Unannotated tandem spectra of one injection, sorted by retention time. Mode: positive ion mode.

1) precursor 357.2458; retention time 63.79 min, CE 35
166.017 = 22
244.986 = 25
265.314 = 63
275.107 = 72
276.088 = 61
276.930 = 36
297.365 = 55
299.205 = 29
302.989 = 35
313.210 = 39
314.305 = 40
314.949 = 27
317.751 = 103
323.306 = 128
335.658 = 48
341.308 = 1000

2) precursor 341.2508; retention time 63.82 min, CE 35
108.960 = 22
135.038 = 23
149.004 = 27
160.950 = 23
283.335 = 32
295.307 = 20
299.355 = 24
300.115 = 23
323.251 = 1000

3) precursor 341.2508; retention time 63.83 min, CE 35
244.169 = 21
296.877 = 24
307.296 = 35
325.360 = 1000

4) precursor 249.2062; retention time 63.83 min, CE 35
100.985 = 30
114.913 = 360
116.939 = 118
123.091 = 20
173.004 = 1000
175.057 = 45
179.166 = 23
189.096 = 29
193.236 = 48
203.114 = 42
204.978 = 42
207.087 = 24
208.016 = 34
231.086 = 195
237.020 = 30
239.785 = 35

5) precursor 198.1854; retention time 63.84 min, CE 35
68.915 = 424
70.931 = 92
72.056 = 109
78.899 = 200
80.965 = 579
82.927 = 1000
85.892 = 145
92.923 = 549
95.001 = 409
97.012 = 986
99.925 = 251
106.982 = 435
110.997 = 355
113.994 = 263
120.938 = 589
125.105 = 112
128.090 = 367
134.970 = 211
142.029 = 141
156.953 = 128
163.153 = 124
180.215 = 317

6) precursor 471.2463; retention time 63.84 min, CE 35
172.114 = 47
217.990 = 334
219.020 = 182
229.048 = 143
277.332 = 74
309.042 = 74
394.487 = 81
407.158 = 81
423.152 = 163
426.148 = 292
427.432 = 190
430.186 = 198
431.174 = 1000
437.472 = 62
449.144 = 69
454.215 = 332
455.128 = 351
462.938 = 74

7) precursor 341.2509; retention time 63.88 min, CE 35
121.053 = 43
135.151 = 26
245.253 = 41
247.182 = 27
299.789 = 30
305.268 = 21
322.682 = 44
323.359 = 1000

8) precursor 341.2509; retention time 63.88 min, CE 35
244.282 = 35
302.046 = 31
307.305 = 51
325.151 = 1000

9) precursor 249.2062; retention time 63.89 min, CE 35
101.050 = 55
114.954 = 333
116.954 = 102
118.993 = 24
163.040 = 30
172.899 = 1000
175.021 = 99
207.159 = 23
207.882 = 28
231.080 = 175
239.933 = 29

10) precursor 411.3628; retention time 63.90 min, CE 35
128.930 = 36
138.922 = 24
141.953 = 38
145.101 = 38
148.907 = 27
157.109 = 90
186.966 = 46
189.030 = 30
195.141 = 55
233.226 = 68
243.306 = 41
247.138 = 44
271.160 = 103
281.168 = 36
295.360 = 49
309.350 = 63
311.327 = 47
353.366 = 66
370.254 = 87
383.288 = 82
393.417 = 1000

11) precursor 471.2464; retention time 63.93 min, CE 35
177.042 = 212
190.175 = 32
217.977 = 414
261.269 = 25
261.918 = 62
291.219 = 25
317.724 = 23
384.090 = 97
398.192 = 34
399.409 = 23
411.330 = 25
413.243 = 30
425.279 = 25
426.273 = 28
430.071 = 1000
445.037 = 30
446.313 = 39
447.466 = 245
452.707 = 95
454.173 = 30
461.960 = 36
468.570 = 39

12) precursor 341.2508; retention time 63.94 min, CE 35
301.981 = 38
307.232 = 29
314.372 = 178
325.361 = 1000

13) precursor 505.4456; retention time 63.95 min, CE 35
197.210 = 308
311.383 = 264
313.107 = 377
345.296 = 264
403.288 = 175
408.776 = 355
413.672 = 355
417.098 = 535
428.423 = 309
429.289 = 219
445.510 = 377
447.078 = 265
449.086 = 243
455.224 = 220
487.038 = 859
488.368 = 1000
490.849 = 333
496.115 = 529

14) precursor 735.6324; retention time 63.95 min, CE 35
290.764 = 239
427.082 = 1000
497.018 = 322
717.332 = 962
726.875 = 401

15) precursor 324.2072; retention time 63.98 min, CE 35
212.033 = 34
268.127 = 1000

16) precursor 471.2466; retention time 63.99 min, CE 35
172.950 = 33
177.113 = 41
217.900 = 394
219.102 = 25
257.981 = 31
277.246 = 28
303.974 = 58
366.985 = 22
380.061 = 29
384.274 = 33
402.697 = 31
413.237 = 28
430.121 = 1000
435.672 = 45
439.000 = 62
446.889 = 150
448.049 = 151
453.399 = 46
462.035 = 23

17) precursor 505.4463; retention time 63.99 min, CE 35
199.147 = 175
251.302 = 174
254.978 = 999
313.101 = 782
391.384 = 214
428.139 = 194
435.486 = 491
443.269 = 197
451.045 = 273
459.370 = 333
460.441 = 314
485.391 = 590
486.906 = 1000
487.752 = 547
489.326 = 351

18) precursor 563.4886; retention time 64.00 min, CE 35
253.145 = 112
291.147 = 132
312.282 = 112
313.141 = 772
325.388 = 399
370.351 = 260
429.079 = 84
472.971 = 120
475.575 = 134
486.147 = 113
505.301 = 77
518.587 = 141
522.012 = 98
528.750 = 120
536.453 = 98
542.693 = 84
545.039 = 143
545.655 = 1000

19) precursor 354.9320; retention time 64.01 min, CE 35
150.935 = 20
267.109 = 25
309.105 = 45
326.370 = 1000
331.157 = 315
331.887 = 77
336.324 = 218
337.312 = 520

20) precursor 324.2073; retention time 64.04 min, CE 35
212.180 = 29
268.141 = 1000

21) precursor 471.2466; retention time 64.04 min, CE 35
136.915 = 30
155.011 = 27
176.841 = 194
217.994 = 539
219.011 = 43
219.992 = 23
252.151 = 20
253.148 = 36
303.752 = 93
343.360 = 34
373.884 = 29
391.335 = 25
424.105 = 41
425.042 = 71
425.953 = 23
430.130 = 1000
443.525 = 25
446.107 = 34
447.703 = 296
452.386 = 82
453.971 = 64
462.432 = 43

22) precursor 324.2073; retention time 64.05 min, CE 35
212.049 = 36
268.126 = 1000
269.230 = 414
307.311 = 72

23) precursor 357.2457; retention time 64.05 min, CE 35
259.156 = 21
269.243 = 24
308.287 = 25
311.128 = 24
316.025 = 221
321.197 = 58
333.772 = 22
339.414 = 1000

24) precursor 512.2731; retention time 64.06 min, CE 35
217.892 = 255
226.835 = 321
325.142 = 418
382.739 = 354
425.922 = 321
428.115 = 418
441.435 = 386
442.251 = 418
457.105 = 354
466.008 = 354
467.129 = 482
480.779 = 386
493.803 = 1000
494.534 = 638
495.495 = 678

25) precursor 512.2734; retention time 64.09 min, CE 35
190.946 = 1000
229.246 = 399
261.177 = 501
315.391 = 652
474.766 = 754
483.690 = 550
493.464 = 750
495.374 = 560

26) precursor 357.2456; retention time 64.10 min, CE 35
311.308 = 40
315.284 = 25
316.023 = 65
321.275 = 151
333.304 = 33
339.348 = 1000
342.334 = 21

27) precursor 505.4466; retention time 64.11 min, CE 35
233.239 = 178
255.159 = 276
298.122 = 340
313.288 = 677
345.225 = 292
391.372 = 402
411.906 = 356
417.513 = 162
433.115 = 161
447.813 = 318
485.518 = 211
486.916 = 811
488.057 = 1000

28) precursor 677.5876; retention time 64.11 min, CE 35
311.254 = 725
369.223 = 817
507.053 = 726
574.466 = 587
654.122 = 862
660.556 = 1000
663.815 = 976

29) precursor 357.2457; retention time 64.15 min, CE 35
209.196 = 28
217.166 = 42
241.091 = 28
250.983 = 34
255.232 = 32
263.105 = 34
269.159 = 24
281.135 = 44
300.077 = 36
310.100 = 28
310.800 = 67
313.306 = 55
315.868 = 460
321.265 = 184
329.233 = 32
336.250 = 55
338.742 = 1000
342.939 = 26

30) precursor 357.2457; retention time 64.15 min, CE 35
110.911 = 29
203.140 = 25
235.259 = 23
237.033 = 27
247.102 = 35
251.100 = 27
254.921 = 27
256.099 = 23
271.099 = 27
276.086 = 35
282.132 = 31
289.810 = 21
296.344 = 120
313.193 = 156
314.240 = 57
316.171 = 73
323.343 = 126
334.869 = 21
341.358 = 1000
342.162 = 23

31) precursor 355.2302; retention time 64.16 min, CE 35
137.038 = 96
243.301 = 45
295.169 = 26
313.757 = 1000
326.403 = 673
327.340 = 273
331.363 = 151
332.021 = 78
334.025 = 23
337.388 = 631

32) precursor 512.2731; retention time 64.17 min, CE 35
312.336 = 187
414.196 = 270
438.491 = 208
449.331 = 166
463.014 = 145
466.188 = 560
476.411 = 208
491.740 = 296
494.328 = 1000
495.514 = 270

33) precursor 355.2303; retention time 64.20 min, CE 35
133.029 = 25
137.039 = 101
243.153 = 40
266.926 = 27
311.194 = 23
313.327 = 342
314.012 = 1000
319.284 = 54
326.335 = 612
327.341 = 305
331.106 = 118
331.899 = 222
337.146 = 853
337.796 = 20

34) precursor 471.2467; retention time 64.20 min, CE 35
180.045 = 78
193.150 = 107
218.002 = 657
218.927 = 108
236.287 = 85
258.124 = 57
270.157 = 57
284.163 = 78
305.171 = 151
356.383 = 85
399.808 = 107
426.094 = 86
429.468 = 122
430.090 = 151
431.146 = 1000
440.360 = 86
448.149 = 100
449.538 = 71
453.218 = 136
454.387 = 478
460.264 = 78
462.681 = 78

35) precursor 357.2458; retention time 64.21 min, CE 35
106.042 = 20
216.181 = 20
255.117 = 57
274.701 = 22
275.965 = 37
298.274 = 37
318.151 = 52
323.150 = 106
340.672 = 1000

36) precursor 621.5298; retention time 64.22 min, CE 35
221.229 = 341
255.129 = 1000
313.170 = 714
366.374 = 226
371.033 = 370
425.377 = 369
523.172 = 467
562.350 = 399
580.013 = 519
603.392 = 825
607.111 = 772
612.016 = 312
613.082 = 370

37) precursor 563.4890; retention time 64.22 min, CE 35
235.017 = 245
254.905 = 358
283.216 = 146
302.114 = 227
311.271 = 466
313.002 = 267
434.027 = 147
463.380 = 172
484.782 = 200
503.508 = 214
504.368 = 119
505.851 = 119
526.545 = 146
535.332 = 173
540.713 = 199
544.628 = 532
545.390 = 1000
546.195 = 554

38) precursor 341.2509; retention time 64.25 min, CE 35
134.985 = 40
149.135 = 31
295.339 = 27
296.876 = 20
305.316 = 31
312.795 = 45
323.244 = 1000

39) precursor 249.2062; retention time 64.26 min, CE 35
114.874 = 275
116.953 = 72
132.890 = 25
147.106 = 30
158.976 = 41
172.966 = 1000
175.145 = 43
188.959 = 24
191.010 = 38
203.168 = 27
205.147 = 34
208.140 = 60
228.235 = 41
231.070 = 188

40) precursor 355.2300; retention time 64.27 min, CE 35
136.960 = 109
219.279 = 23
229.212 = 23
267.090 = 42
273.145 = 26
311.327 = 37
313.157 = 220
313.861 = 1000
319.154 = 44
326.354 = 714
327.361 = 181
331.181 = 116
331.972 = 104
336.698 = 224
337.364 = 620
346.404 = 37

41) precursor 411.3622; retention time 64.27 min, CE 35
143.007 = 38
149.097 = 54
157.086 = 256
221.103 = 42
243.252 = 46
246.734 = 99
268.280 = 57
269.235 = 57
275.831 = 46
281.316 = 144
284.354 = 42
285.250 = 61
323.397 = 66
351.335 = 233
352.163 = 115
365.318 = 62
369.699 = 248
375.424 = 69
383.322 = 115
388.055 = 61
390.352 = 54
393.311 = 1000

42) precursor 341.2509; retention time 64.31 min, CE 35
121.034 = 27
134.980 = 29
149.041 = 25
247.268 = 41
323.344 = 1000

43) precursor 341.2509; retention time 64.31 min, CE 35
324.343 = 138
325.286 = 1000

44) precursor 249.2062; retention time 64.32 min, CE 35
116.985 = 128
123.029 = 43
172.991 = 1000
175.060 = 178
191.005 = 26
228.219 = 63
231.115 = 210
240.230 = 31

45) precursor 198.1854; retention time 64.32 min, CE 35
66.962 = 168
68.932 = 503
70.883 = 162
71.943 = 303
78.956 = 254
80.895 = 432
82.993 = 1000
85.933 = 234
93.004 = 481
94.945 = 511
96.997 = 930
98.950 = 132
99.968 = 339
106.963 = 658
109.084 = 114
111.026 = 428
113.933 = 290
120.986 = 712
125.029 = 244
128.103 = 345
156.827 = 193
180.149 = 189

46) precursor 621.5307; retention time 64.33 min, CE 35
267.184 = 263
273.721 = 595
312.964 = 1000
313.707 = 497
428.743 = 731
494.384 = 295
535.478 = 531
557.510 = 370
563.363 = 296
579.267 = 438

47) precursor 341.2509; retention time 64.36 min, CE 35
108.987 = 40
121.021 = 26
135.070 = 38
217.156 = 21
245.217 = 26
247.236 = 54
299.839 = 50
305.209 = 34
323.280 = 1000

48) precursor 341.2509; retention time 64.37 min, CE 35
307.294 = 33
325.205 = 1000

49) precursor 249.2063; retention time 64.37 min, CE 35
100.924 = 53
114.938 = 383
116.943 = 127
132.959 = 22
173.061 = 1000
175.105 = 98
205.080 = 54
208.026 = 42
228.274 = 58
231.105 = 214

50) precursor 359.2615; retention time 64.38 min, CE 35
225.080 = 51
245.141 = 22
254.918 = 27
279.262 = 23
313.037 = 86
316.921 = 69
323.245 = 97
325.756 = 23
336.689 = 24
341.374 = 1000
346.282 = 36

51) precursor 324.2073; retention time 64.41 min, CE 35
212.106 = 32
268.200 = 1000

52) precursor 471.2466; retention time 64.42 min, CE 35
176.932 = 55
188.794 = 36
217.927 = 573
229.003 = 28
239.273 = 26
303.952 = 21
383.973 = 34
399.246 = 65
404.383 = 33
410.311 = 45
412.473 = 36
430.093 = 1000
435.129 = 26
443.217 = 28
452.511 = 104

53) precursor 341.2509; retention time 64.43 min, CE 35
325.182 = 1000

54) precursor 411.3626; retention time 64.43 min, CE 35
147.173 = 33
157.095 = 122
175.108 = 89
188.958 = 51
199.154 = 33
229.065 = 42
248.014 = 33
249.260 = 33
250.819 = 42
257.202 = 53
260.945 = 75
265.712 = 33
267.165 = 57
295.113 = 48
331.288 = 54
351.137 = 39
353.141 = 65
365.208 = 96
370.314 = 42
383.280 = 69
393.269 = 1000
394.266 = 121

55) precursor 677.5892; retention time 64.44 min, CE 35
290.909 = 352
425.387 = 390
426.886 = 701
534.111 = 435
564.292 = 347
565.084 = 478
619.651 = 522
630.914 = 378
639.110 = 654
650.701 = 479
655.899 = 398
659.550 = 651
660.671 = 791
669.291 = 1000

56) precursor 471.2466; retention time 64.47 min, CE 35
176.903 = 105
217.978 = 695
261.833 = 67
275.956 = 39
289.750 = 66
318.314 = 48
374.139 = 34
393.412 = 76
414.767 = 42
415.441 = 36
425.050 = 69
426.333 = 48
427.973 = 73
430.191 = 1000
443.016 = 30
447.142 = 112
447.897 = 454
453.276 = 177
454.704 = 54
460.781 = 76
462.026 = 30
462.696 = 42

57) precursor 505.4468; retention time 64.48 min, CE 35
204.112 = 273
255.143 = 1000
301.225 = 456
313.146 = 653
329.379 = 167
337.085 = 167
356.209 = 333
371.185 = 423
447.505 = 273
450.155 = 289
459.486 = 441
460.560 = 197
461.373 = 243
462.871 = 182
469.484 = 243
474.258 = 736
481.895 = 197
486.454 = 258
487.367 = 985
496.329 = 320

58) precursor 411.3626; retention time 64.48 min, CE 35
139.170 = 62
158.969 = 49
171.089 = 43
173.223 = 49
175.106 = 49
202.978 = 37
213.172 = 46
229.133 = 86
239.155 = 86
243.104 = 49
271.174 = 77
295.181 = 44
297.264 = 78
323.074 = 66
348.689 = 46
353.357 = 43
365.267 = 118
370.174 = 121
375.296 = 63
383.010 = 75
393.323 = 1000
394.190 = 71

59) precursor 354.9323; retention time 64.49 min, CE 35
201.046 = 27
221.234 = 24
225.074 = 38
243.162 = 20
309.184 = 57
311.702 = 38
313.173 = 801
313.975 = 1000
327.365 = 228
328.002 = 24
331.198 = 322
331.986 = 95
336.275 = 337
337.352 = 654

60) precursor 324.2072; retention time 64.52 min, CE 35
212.105 = 36
268.132 = 1000

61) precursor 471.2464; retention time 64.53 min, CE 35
177.038 = 59
217.992 = 497
241.097 = 21
260.210 = 27
286.331 = 46
297.178 = 23
328.040 = 59
384.039 = 65
386.419 = 21
397.168 = 25
425.220 = 132
430.073 = 1000
447.374 = 190
448.034 = 60
453.076 = 155
456.090 = 33
458.443 = 35
462.081 = 29

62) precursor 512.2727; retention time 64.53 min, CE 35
349.186 = 271
351.327 = 180
390.858 = 175
408.415 = 159
410.298 = 238
441.291 = 190
443.912 = 338
456.227 = 460
471.317 = 223
491.766 = 271
494.238 = 1000
498.907 = 255
503.307 = 303

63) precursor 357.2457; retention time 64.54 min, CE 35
121.080 = 21
138.972 = 125
219.271 = 43
245.112 = 39
281.024 = 22
311.337 = 22
315.354 = 69
315.994 = 97
321.212 = 77
339.299 = 1000

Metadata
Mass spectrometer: LTQ-FT (Thermo Fisher Scientific)
Sample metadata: blank injection
Title: LC-MS analysis of parsley
